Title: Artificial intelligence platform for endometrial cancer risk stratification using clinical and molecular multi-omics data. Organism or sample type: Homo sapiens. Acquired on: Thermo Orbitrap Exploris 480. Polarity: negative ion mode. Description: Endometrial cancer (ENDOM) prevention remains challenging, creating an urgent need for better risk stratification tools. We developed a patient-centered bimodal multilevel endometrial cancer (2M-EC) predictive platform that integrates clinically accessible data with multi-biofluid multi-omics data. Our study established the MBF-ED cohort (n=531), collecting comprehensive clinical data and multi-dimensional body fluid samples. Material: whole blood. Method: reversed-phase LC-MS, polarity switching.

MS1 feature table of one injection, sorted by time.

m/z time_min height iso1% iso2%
283.985 5.68 9.5e5 - -
527.287 5.68 6.0e5 - -
103.040 5.69 1.0e6 - -
242.989 5.69 7.8e5 - -
509.239 5.69 7.3e5 23 -
157.087 5.69 7.1e5 - -
221.009 5.69 5.9e5 - -
351.054 5.70 1.1e6 17 -
410.164 5.70 8.7e5 35 -
525.234 5.70 6.8e5 27 -
397.179 5.71 3.2e6 20 29
424.198 5.71 3.1e6 25 -
451.138 5.71 1.8e6 21 -
297.150 5.71 1.8e6 12 -
407.208 5.71 1.5e6 27 -
207.103 5.71 1.5e6 19 -
185.118 5.71 1.3e6 - -
245.139 5.71 1.1e6 - -
315.160 5.71 9.0e5 28 -
127.001 5.71 8.6e5 - -
451.234 5.71 7.8e5 - -
343.192 5.71 7.0e5 - -
225.113 5.71 5.9e5 - -
387.185 5.72 2.2e6 21 -
563.248 5.72 1.1e6 26 -
226.181 5.72 1.0e6 12 -
307.028 5.72 7.9e5 - -
282.126 5.72 7.8e5 - -
311.104 5.72 6.7e5 - -
115.921 5.73 3.3e6 - -
329.114 5.73 1.4e6 20 -
568.295 5.73 7.5e5 - -
269.151 5.73 6.1e5 - -
321.044 5.75 5.4e6 19 5
411.193 5.75 1.2e6 19 -
197.118 5.75 1.2e6 - -
351.172 5.75 1.1e6 24 -
223.028 5.75 1.0e6 - -
217.017 5.76 5.2e6 10 5
600.285 5.76 4.4e6 37 10
239.092 5.76 2.4e6 14 16
299.639 5.76 2.0e6 35 -
292.057 5.76 1.5e6 - -
527.250 5.76 1.4e6 32 -
197.082 5.76 1.3e6 - -
282.059 5.76 1.0e6 - -
227.129 5.76 7.4e5 - -
267.123 5.76 6.8e5 - -
319.106 5.76 6.2e5 - -
209.118 5.76 6.1e5 - -
270.075 5.78 5.6e6 16 -
100.934 5.78 5.4e6 - -
210.054 5.78 3.5e6 11 -
253.135 5.78 2.6e6 - -
116.051 5.78 1.7e6 - -
349.002 5.78 8.1e5 - -
246.030 5.78 7.5e5 - -
144.082 5.78 5.9e5 - -
429.195 5.79 1.3e6 27 32
227.071 5.79 7.9e5 - -
428.255 5.79 6.1e5 26 -
509.275 5.80 1.7e6 26 -
401.200 5.81 7.2e5 - -
445.190 5.83 2.3e6 27 -
187.134 5.83 9.9e5 8 -
155.071 5.83 5.9e5 - -
439.161 5.84 1.1e6 - -
479.229 5.84 7.3e5 - -
525.234 5.85 8.4e5 26 -
377.070 5.85 5.9e5 - -
89.024 5.86 6.4e6 - -
397.169 5.86 1.8e6 26 -
244.080 5.86 1.2e6 - -
241.106 5.87 2.3e6 11 -
249.113 5.87 2.2e6 15 -
205.123 5.87 7.8e5 - -
243.033 5.89 2.6e6 11 -
223.095 5.89 1.3e6 - -
177.056 5.89 9.1e5 - -
225.113 5.89 8.2e5 - -
121.065 5.89 7.8e5 - -
231.064 5.90 1.8e6 - -
246.950 5.90 1.1e6 - -
183.103 5.90 8.1e5 - -
488.192 5.91 1.3e6 39 -
477.234 5.91 1.2e6 - -
199.134 5.91 1.1e6 - -
615.245 5.91 6.4e5 - -
526.213 5.92 4.7e6 62 -
121.066 5.93 6.8e6 10 -
412.963 5.93 4.2e6 20 62
116.928 5.93 4.1e6 - -
425.035 5.93 2.7e6 21 -
79.957 5.93 2.3e6 - -
235.095 5.93 2.0e6 - -
464.302 5.93 1.7e6 24 -
283.026 5.93 1.4e6 - -
258.981 5.93 9.9e5 - -
272.099 5.93 7.2e5 - -
248.907 5.94 2.0e6 - -
549.195 5.94 1.5e6 26 -
543.280 5.94 1.4e6 - -
416.957 5.94 6.4e5 - -
241.098 5.94 6.4e5 - -
330.963 5.94 6.3e5 - -
354.954 5.94 5.8e5 - -
192.946 5.95 6.9e6 8 -
400.892 5.95 5.8e6 15 108
148.956 5.95 3.6e6 7 -
246.910 5.95 2.1e6 - -
433.208 5.95 2.0e6 - -
274.948 5.95 1.2e6 - -
269.139 5.95 1.0e6 - -
595.094 5.95 9.6e5 - -
185.118 5.95 9.5e5 - -
103.040 5.95 9.2e5 - -
283.975 5.95 8.8e5 - -
281.977 5.95 8.3e5 - -
300.965 5.95 6.8e5 - -
250.904 5.95 6.8e5 - -
404.886 5.96 3.1e6 16 19
465.156 5.96 2.3e6 20 -
468.131 5.96 1.7e6 16 -
277.923 5.96 1.2e6 - -
352.958 5.96 8.6e5 - -
346.941 5.96 8.5e5 - -
597.091 5.96 7.1e5 - -
302.962 5.96 6.0e5 - -
541.265 5.97 6.8e6 28 -
437.150 5.97 6.3e6 21 33
256.939 5.97 1.0e6 - -
119.947 5.97 8.3e5 - -
258.936 5.97 7.1e5 - -
511.218 5.97 6.9e5 - -
121.029 5.98 5.3e6 - -
169.123 5.98 3.4e6 11 -
479.229 5.98 1.6e6 28 -
443.211 6.00 1.6e6 22 -
505.147 6.00 6.5e5 - -
207.066 6.00 6.3e5 - -
268.098 6.00 5.8e5 - -
343.086 6.01 1.3e6 17 -
250.142 6.01 9.1e5 - -
443.175 6.01 7.3e5 - -
517.302 6.02 3.5e6 25 5
383.687 6.02 2.9e6 36 -
236.053 6.02 1.4e6 - -
280.043 6.02 9.8e5 - -
383.044 6.02 7.0e5 - -
200.129 6.03 2.3e6 11 -
229.018 6.03 1.8e6 11 -
195.014 6.03 9.1e5 - -
272.187 6.03 6.6e5 - -
335.223 6.04 8.6e5 22 -
509.275 6.04 6.7e5 - -
481.244 6.04 6.5e5 - -
282.171 6.05 1.2e6 14 -
202.087 6.06 2.0e6 13 -
173.118 6.06 7.7e5 - -
385.169 6.07 6.3e6 21 4
273.077 6.07 5.7e6 13 -
375.016 6.07 1.3e6 15 -
254.138 6.07 1.0e6 - -
239.090 6.07 9.8e5 - -
225.113 6.08 4.5e6 15 -
197.079 6.08 2.2e6 - -
319.106 6.08 7.7e5 - -
285.125 6.08 6.0e5 - -
239.129 6.09 3.4e6 14 -
333.185 6.09 2.1e6 16 -
360.196 6.09 1.9e6 21 -
247.095 6.09 1.1e6 13 -
201.113 6.09 7.7e5 - -
427.179 6.09 7.5e5 30 46
275.090 6.11 2.8e6 15 -
310.658 6.11 2.0e6 36 -
170.985 6.11 1.7e6 - -
425.255 6.11 1.1e6 23 -
622.323 6.11 7.4e5 47 -
172.982 6.11 6.6e5 - -
331.191 6.11 5.9e5 - -
597.235 6.13 1.9e6 38 -
265.137 6.13 1.6e6 33 -
531.281 6.13 1.5e6 32 -
211.134 6.13 1.3e6 13 -
309.100 6.13 1.1e6 37 -
333.207 6.13 8.5e5 24 -
245.049 6.14 4.6e6 11 5
352.086 6.14 1.9e6 17 -
181.123 6.14 1.1e6 - -
329.161 6.15 6.0e6 19 2
413.200 6.15 4.0e6 - -
599.251 6.15 2.6e6 33 -
301.119 6.15 2.5e6 19 -
195.139 6.15 1.1e6 15 -
621.232 6.15 1.0e6 35 -
411.164 6.15 8.5e5 - -
429.195 6.15 7.4e5 33 -
357.165 6.15 7.3e5 43 -
211.025 6.15 5.8e5 - -
311.666 6.16 5.3e6 38 -
197.020 6.16 2.3e6 - -
624.339 6.16 1.6e6 42 -
467.192 6.16 1.3e6 23 -
286.115 6.16 1.3e6 33 -
199.134 6.16 9.1e5 - -
229.144 6.16 8.5e5 - -
198.114 6.16 8.3e5 - -
646.320 6.16 8.0e5 36 -
464.302 6.17 1.4e6 28 -
185.118 6.17 1.3e6 - -
357.101 6.17 1.2e6 19 -
126.996 6.17 9.4e5 - -
539.250 6.18 4.7e6 30 -
255.114 6.18 1.8e6 - -
421.060 6.18 1.8e6 20 -
462.286 6.18 1.0e6 26 -
414.204 6.18 8.4e5 - -
201.025 6.19 2.3e6 - -
493.244 6.19 1.1e6 30 -
240.913 6.21 6.8e6 8 64
337.039 6.21 6.1e6 18 -
219.139 6.21 5.9e6 14 -
253.135 6.21 4.5e6 - -
555.025 6.21 3.0e6 25 10
525.270 6.21 2.7e6 38 -
345.132 6.21 2.2e6 21 -
401.200 6.21 1.4e6 21 -
160.957 6.21 1.1e6 - -
511.255 6.21 9.2e5 44 -
162.954 6.21 8.3e5 - -
244.907 6.21 8.3e5 - -
443.171 6.21 7.5e5 - -
218.131 6.21 6.4e5 - -
113.097 6.21 6.4e5 - -
285.124 6.21 5.9e5 - -
335.649 6.22 4.6e6 38 -
267.016 6.22 2.8e6 33 -
453.086 6.22 2.2e6 26 -
225.077 6.22 2.1e6 - -
271.155 6.22 2.0e6 20 -
257.082 6.22 1.4e6 22 -
133.066 6.22 1.2e6 - -
298.000 6.22 1.0e6 - -
672.306 6.22 8.3e5 39 -
181.087 6.22 7.1e5 - -
244.080 6.22 6.9e5 - -
307.119 6.22 6.7e5 - -
433.208 6.22 6.2e5 - -
203.033 6.22 6.1e5 - -
411.185 6.23 5.8e6 24 3
415.125 6.23 1.1e6 23 -
629.354 6.23 1.0e6 35 -
216.966 6.23 9.0e5 - -
212.078 6.23 7.1e5 23 -
420.085 6.23 6.3e5 - -
291.083 6.24 4.5e6 - -
605.238 6.24 3.1e6 33 8
340.000 6.24 1.6e6 - -
96.970 6.24 1.4e6 - -
313.065 6.24 1.3e6 - -
132.030 6.24 1.0e6 - -
429.231 6.24 9.2e5 32 -
483.224 6.24 8.2e5 19 -
627.219 6.24 7.9e5 47 -
221.956 6.24 7.2e5 - -
223.954 6.24 7.0e5 - -
286.993 6.24 6.1e5 - -
347.002 6.24 5.9e5 - -
154.991 6.25 4.2e6 7 30
514.284 6.25 1.3e6 - -
174.002 6.25 1.3e6 - -
116.972 6.25 9.8e5 - -
352.086 6.26 1.0e6 - -
403.224 6.26 7.0e5 - -
541.009 6.26 6.6e5 28 -
183.139 6.27 1.7e6 14 -
484.733 6.27 6.5e5 63 -
215.129 6.28 2.8e6 12 -
260.008 6.28 1.2e6 21 -
626.354 6.28 9.5e5 - -
262.620 6.29 5.0e6 27 -
163.076 6.29 2.4e6 13 -
481.208 6.29 8.6e5 24 -
222.114 6.30 2.8e6 14 -
171.139 6.32 5.9e6 12 -
446.291 6.32 1.4e6 27 -
443.171 6.32 9.1e5 26 -
183.103 6.33 6.6e6 12 -
157.087 6.33 2.2e6 9 -
237.113 6.33 1.8e6 - -
193.123 6.33 1.2e6 - -
173.118 6.33 7.3e5 - -
415.198 6.34 5.3e6 23 -
443.211 6.34 2.0e6 31 -
336.657 6.34 1.4e6 50 -
448.307 6.34 1.1e6 - -
437.179 6.34 1.1e6 18 -
415.216 6.34 8.7e5 - -
511.218 6.34 7.8e5 28 -
259.095 6.34 6.7e5 - -
280.097 6.35 3.1e6 28 -
327.154 6.35 1.9e6 - -
232.059 6.35 1.9e6 - -
221.082 6.35 1.7e6 10 -
300.135 6.35 1.3e6 - -
335.126 6.35 1.2e6 - -
663.230 6.35 1.1e6 38 -
797.661 6.35 1.0e6 - -
507.341 6.35 9.9e5 - -
331.191 6.35 9.2e5 - -
407.280 6.35 8.3e5 31 -
243.160 6.35 6.6e5 - -
149.061 6.35 6.0e5 - -
225.150 6.36 5.3e6 12 -
324.179 6.36 5.2e6 18 -
115.921 6.36 4.5e6 - -
116.929 6.36 4.3e6 - -
115.077 6.36 2.4e6 - -
629.225 6.36 2.2e6 34 -
507.223 6.36 1.4e6 26 -
359.081 6.36 1.3e6 16 -
224.166 6.36 1.2e6 - -
346.161 6.36 1.0e6 - -
211.036 6.36 8.8e5 - -
310.163 6.36 7.9e5 - -
187.134 6.36 7.2e5 - -
406.182 6.36 7.0e5 - -
181.160 6.36 6.6e5 - -
198.186 6.36 6.0e5 - -
226.181 6.37 2.8e6 15 -
365.143 6.37 2.6e6 23 -
289.169 6.37 2.4e6 15 30
286.202 6.37 2.4e6 19 -
316.188 6.37 2.2e6 20 -
313.213 6.37 1.9e6 17 -
643.370 6.37 7.0e5 54 -
299.197 6.37 5.9e5 - -
441.176 6.38 6.8e5 - -
386.212 6.38 6.4e5 - -
263.628 6.39 3.4e6 24 -
421.155 6.39 3.0e6 27 28
505.265 6.39 2.9e6 24 -
515.286 6.39 2.6e6 28 -
267.124 6.39 1.2e6 21 -
277.144 6.39 1.1e6 - -
387.186 6.39 1.0e6 28 -
189.056 6.39 8.0e5 - -
478.198 6.39 7.6e5 26 -
527.248 6.39 6.7e5 - -
223.098 6.40 2.0e6 11 -
451.070 6.40 8.1e5 - -
179.108 6.40 7.5e5 - -
442.192 6.40 6.2e5 - -
227.129 6.42 5.3e6 13 -
183.139 6.42 1.4e6 - -
231.051 6.42 1.4e6 - -
252.197 6.42 1.2e6 16 -
249.111 6.42 1.2e6 - -
224.202 6.42 6.2e5 - -
143.991 6.42 6.0e5 - -
213.086 6.43 3.6e6 31 -
527.220 6.43 1.7e6 46 -
427.179 6.43 1.3e6 25 13
301.119 6.44 1.7e6 18 -
491.228 6.44 1.0e6 26 -
353.160 6.44 8.5e5 - -
431.119 6.45 8.4e5 28 -
511.218 6.45 7.1e5 - -
495.224 6.45 6.6e5 - -
464.302 6.46 5.6e6 31 7
121.029 6.46 3.9e6 - -
319.663 6.46 1.2e6 38 -
213.150 6.46 9.9e5 - -
427.197 6.46 9.1e5 26 -
640.334 6.46 7.1e5 - -
349.112 6.46 6.7e5 22 -
499.291 6.47 2.0e6 26 -
495.203 6.47 2.0e6 26 -
312.127 6.47 1.8e6 17 -
498.178 6.47 1.7e6 21 -
451.177 6.47 1.5e6 28 -
454.151 6.47 1.4e6 20 -
446.291 6.47 1.3e6 27 -
411.184 6.47 1.3e6 21 -
606.328 6.47 7.5e5 33 -
236.096 6.48 6.5e6 11 6
343.662 6.48 6.9e5 36 -
295.838 6.48 6.7e5 - -
278.916 6.48 5.7e5 - -
188.111 6.49 2.4e6 10 -
236.079 6.49 1.5e6 - -
197.118 6.49 7.6e5 - -
247.072 6.51 1.6e6 25 -
280.613 6.51 1.2e6 31 -
631.241 6.51 5.8e5 41 -
89.024 6.52 6.4e6 - -
329.233 6.52 3.0e6 21 -
291.083 6.52 1.3e6 - -
180.103 6.52 1.2e6 - -
